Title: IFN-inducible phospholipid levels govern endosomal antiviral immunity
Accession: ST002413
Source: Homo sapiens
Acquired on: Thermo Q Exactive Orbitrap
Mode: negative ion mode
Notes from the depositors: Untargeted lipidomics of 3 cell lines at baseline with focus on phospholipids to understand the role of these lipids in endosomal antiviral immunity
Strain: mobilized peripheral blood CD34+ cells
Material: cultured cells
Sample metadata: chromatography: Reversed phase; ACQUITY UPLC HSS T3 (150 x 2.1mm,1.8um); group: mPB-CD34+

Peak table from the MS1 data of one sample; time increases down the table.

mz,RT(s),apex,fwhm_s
315.8495,924,8.6e4,8
312.8505,924,7.6e4,8
349.8398,924,7.3e4,7
235.8725,924,6.9e4,10
314.8486,924,5.4e4,8
192.9114,924,4.7e4,17
317.8500,924,4.6e4,8
246.8245,924,4.3e4,12
240.8713,925,2.1e6,10
238.8706,925,1.6e6,10
237.8717,925,1.5e6,10
234.8727,925,1.4e6,10
239.8720,925,8.7e5,10
272.8618,925,7.5e5,10
159.8934,925,5.5e5,14
270.8610,925,5.3e5,10
269.8620,925,5.1e5,10
156.8943,925,4.9e5,14
266.8630,925,4.4e5,10
180.8593,925,3.2e5,17
274.8639,925,3.1e5,10
268.8612,925,3.0e5,10
271.8625,925,3.0e5,10
178.8588,925,2.1e5,17
177.8598,925,2.0e5,17
174.8607,925,2.0e5,17
242.8675,925,1.9e5,11
212.8498,925,1.5e5,17
176.8587,925,1.4e5,17
179.8600,925,1.3e5,17
348.8388,925,1.2e5,10
182.8614,925,1.2e5,18
209.8500,925,1.0e5,17
210.8491,925,9.7e4,17
241.8705,925,9.6e4,10
262.8197,925,9.4e4,8
244.8695,925,8.8e4,11
180.8557,925,6.7e4,17
259.8199,925,6.5e4,8
179.8567,925,6.0e4,15
192.8826,925,5.9e4,14
214.8467,925,5.7e4,15
191.8836,925,5.6e4,14
352.8422,925,5.1e4,8
162.8930,927,8.2e5,14
160.8922,927,5.5e5,14
164.8950,927,3.3e5,14
161.8936,927,3.3e5,14
204.9041,927,2.6e5,12
202.9034,927,1.7e5,12
201.9045,927,1.7e5,12
182.8565,927,1.1e5,17
206.9062,927,1.0e5,12
203.9047,927,9.5e4,12
200.9037,927,9.4e4,12
206.8509,927,8.7e4,18
208.8489,927,7.7e4,17
236.8942,927,6.5e4,12
161.8853,927,6.3e4,15
214.8518,927,6.2e4,17
260.8189,927,6.1e4,11
274.8575,927,5.9e4,11
256.8208,927,5.3e4,8
211.8509,927,4.4e4,19
216.8541,927,4.3e4,18
190.8883,928,9.2e4,12
198.9053,930,1.4e5,12
222.8785,930,6.4e4,12
187.8887,930,6.2e4,12
188.8877,930,5.5e4,12
184.8896,930,5.2e4,12
220.8778,930,4.7e4,11
234.8933,930,4.5e4,12
219.8790,930,4.4e4,12
338.9900,931,2.4e5,12
264.9530,931,1.1e5,11
282.9588,932,4.2e4,57
